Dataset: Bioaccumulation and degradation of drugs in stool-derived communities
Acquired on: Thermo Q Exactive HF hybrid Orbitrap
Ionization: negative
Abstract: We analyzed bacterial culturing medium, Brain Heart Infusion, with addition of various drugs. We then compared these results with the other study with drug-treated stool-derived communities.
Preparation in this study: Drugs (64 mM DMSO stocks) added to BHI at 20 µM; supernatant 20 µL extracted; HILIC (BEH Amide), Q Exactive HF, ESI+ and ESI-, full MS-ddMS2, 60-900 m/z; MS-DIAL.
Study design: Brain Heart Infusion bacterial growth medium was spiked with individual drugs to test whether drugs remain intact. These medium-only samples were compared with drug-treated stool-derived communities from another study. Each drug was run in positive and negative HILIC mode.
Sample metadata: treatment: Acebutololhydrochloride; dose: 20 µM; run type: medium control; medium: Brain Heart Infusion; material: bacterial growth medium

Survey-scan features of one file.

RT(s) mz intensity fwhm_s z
105 78.023 9.5e5 4 -
105 78.025 9.1e5 5 -
105 155.082 8.7e5 3 -
105 298.997 6.3e5 4 -
105 383.132 4.7e5 6 -
105 540.176 3.4e5 3 -
105 141.019 3.0e5 3 -
105 364.067 2.9e5 3 -
105 358.198 2.9e5 5 -
105 317.978 2.5e5 5 -
105 349.075 2.3e5 6 -
105 263.104 2.2e5 6 -
105 299.125 2.1e5 5 -
105 132.029 2.0e5 5 -
105 617.229 2.0e5 6 -
105 475.158 1.8e5 3 -
105 235.082 1.8e5 6 -
105 428.204 1.8e5 5 -
105 78.274 1.6e5 5 -
105 313.204 1.5e5 5 -
105 293.114 1.3e5 3 -
105 541.173 1.2e6 3 1
105 321.109 8.9e5 3 -
105 136.991 6.2e5 5 -
105 411.225 4.8e5 5 -
105 474.094 4.0e5 3 -
105 200.069 2.3e5 4 -
105 146.045 2.2e5 29 -
105 190.072 2.1e5 3 -
105 201.034 2.0e5 5 -
105 192.023 1.9e5 9 -
105 247.039 1.8e5 3 -
105 282.091 1.8e5 6 -
105 216.033 1.6e5 5 -
105 345.038 1.6e5 5 -
105 356.183 1.6e5 2 -
105 192.033 1.6e5 6 -
105 425.143 1.4e5 4 -
105 301.012 1.4e5 2 -
105 407.017 1.3e5 4 -
105 279.060 1.3e5 3 -
106 291.099 1.1e6 3 -
106 366.014 6.2e5 5 1
106 354.106 4.8e5 6 -
106 401.151 4.2e5 6 -
106 526.227 3.6e5 3 -
106 358.145 3.6e5 4 -
106 211.028 3.5e5 3 -
106 350.051 3.3e5 4 -
106 412.020 2.7e5 4 -
106 158.045 2.7e5 7 -
106 426.244 2.6e5 8 -
106 314.136 2.4e5 9 -
106 175.024 2.3e5 3 -
106 187.018 1.8e5 5 -
106 595.286 1.6e5 3 -
106 188.092 1.4e5 5 -
106 373.123 1.4e5 5 -
106 328.188 9.4e5 6 1
106 87.008 7.0e5 8 -
106 94.994 5.3e5 8 -
106 362.092 3.6e5 5 -
106 290.034 2.4e5 3 -
106 202.018 2.3e5 2 -
106 428.143 2.2e5 4 -
106 368.183 2.1e5 3 -
106 252.088 2.1e5 12 -
106 542.201 1.8e5 2 -
106 174.023 1.5e5 6 -
106 508.181 1.4e5 2 -
106 190.017 1.4e5 3 -
107 75.008 1.1e6 2 -
107 116.071 8.2e5 12 -
107 336.120 1.8e5 3 -
107 290.115 6.0e5 3 -
107 348.178 3.8e5 3 -
107 405.116 1.8e5 2 -
108 356.122 4.1e5 6 -
108 162.042 4.0e5 3 -
108 360.178 1.7e5 3 -
108 319.078 6.1e5 4 1
108 338.110 1.8e5 3 -
108 204.051 2.2e5 3 -
108 294.028 2.1e5 4 -
109 186.113 9.6e5 6 1
109 165.078 5.9e5 3 -
109 250.057 2.3e5 6 -
109 309.101 2.3e5 3 -
109 350.143 2.1e5 3 -
109 262.091 1.6e5 3 -
109 282.156 1.5e5 3 -
109 241.083 4.7e5 9 -
109 280.068 2.4e5 3 -
109 184.074 1.9e5 4 -
109 312.167 1.8e5 3 -
110 146.938 1.1e6 47 -
110 224.114 6.4e5 3 1
110 254.125 2.1e5 3 -
110 143.046 9.7e5 4 1
110 245.078 5.1e5 3 -
110 169.061 1.7e5 3 -
111 425.241 1.1e6 9 -
111 184.061 7.1e5 3 -
111 174.933 2.4e5 5 -
111 197.056 2.0e5 4 -
111 313.114 3.7e5 3 -
111 245.114 3.2e5 4 -
111 298.055 1.7e5 3 -
111 508.278 1.4e5 4 -
112 745.358 7.0e5 5 1
112 255.072 5.2e5 4 1
112 99.044 4.2e5 4 -
112 215.049 3.0e5 3 -
112 261.088 2.5e5 3 -
112 494.201 1.5e5 4 -
112 467.252 1.4e5 3 -
112 101.024 7.7e5 9 -
112 275.039 3.9e5 4 -
112 200.056 3.5e5 4 -
112 101.004 1.5e5 4 -
112 154.062 1.5e5 3 -
112 263.058 1.4e5 4 -
112 209.104 2.5e5 3 -
112 485.262 1.6e5 4 -
113 229.119 5.0e5 8 -
113 124.040 2.7e5 29 -
113 455.167 1.6e5 5 -
113 600.251 1.6e6 8 1
113 191.002 1.1e6 3 1
113 426.150 6.0e5 4 1
113 389.097 5.2e5 3 -
113 348.133 4.1e5 4 -
113 350.130 1.8e5 3 -
113 352.152 1.5e5 6 -
113 437.157 1.3e5 4 -
113 249.055 1.3e5 4 -
114 356.256 1.2e6 3 1
114 389.157 7.0e5 6 1
114 164.057 6.4e5 3 -
114 588.269 5.8e5 3 1
114 551.215 4.6e5 3 1
114 209.049 4.5e5 3 -
114 519.210 4.4e5 3 1
114 375.152 3.4e5 4 1
114 419.113 2.1e5 3 -
114 376.224 2.0e5 3 -
114 152.057 1.6e6 3 1
114 231.044 1.0e6 5 1
114 124.062 7.5e5 3 -
114 566.226 1.4e5 2 -
114 336.120 9.4e5 3 1
114 518.226 5.9e5 3 1
114 175.024 4.4e5 10 -
114 370.198 1.8e5 6 -
114 273.109 1.4e5 5 -
114 514.198 1.3e5 3 -
115 191.019 1.3e6 17 -
115 427.138 6.4e5 2 1
115 441.199 3.9e5 4 1
115 566.284 3.1e5 4 1
115 584.367 2.7e5 3 1
115 82.953 2.6e5 13 -
115 216.051 1.4e5 4 -
115 459.156 1.4e5 6 -
115 263.081 1.2e6 5 1
115 228.101 6.7e5 4 -
115 271.145 5.6e5 2 -
115 505.268 3.2e5 3 -
115 296.957 3.0e5 3 -
115 108.019 2.9e5 3 -
115 477.197 2.7e5 4 -
115 113.803 2.6e5 3 -
115 285.084 2.5e5 3 -
115 265.066 2.2e5 4 -
115 113.806 2.1e5 3 -
115 271.111 1.8e5 3 -
115 232.119 1.4e5 4 -
116 201.034 1.5e6 4 1
116 265.019 1.1e6 3 1
116 116.071 8.8e5 12 -
116 361.162 8.6e5 5 1
116 429.145 8.4e5 3 -
116 152.023 7.1e5 3 -
116 157.036 5.8e5 3 -
116 353.068 5.2e5 2 -
116 303.060 5.2e5 3 -
116 172.097 5.0e5 4 -
116 425.205 4.5e5 3 -
116 404.183 3.0e5 3 -
116 311.065 2.7e5 6 -
116 385.148 2.7e5 2 -
116 325.081 2.2e5 5 -
116 167.001 2.2e5 14 -
116 303.120 1.9e5 6 -
116 204.070 1.9e5 3 -
116 214.022 1.9e5 3 -
116 552.199 1.8e5 3 -
116 416.204 1.7e5 5 -
116 331.022 1.4e5 18 -
116 737.247 1.4e5 2 -
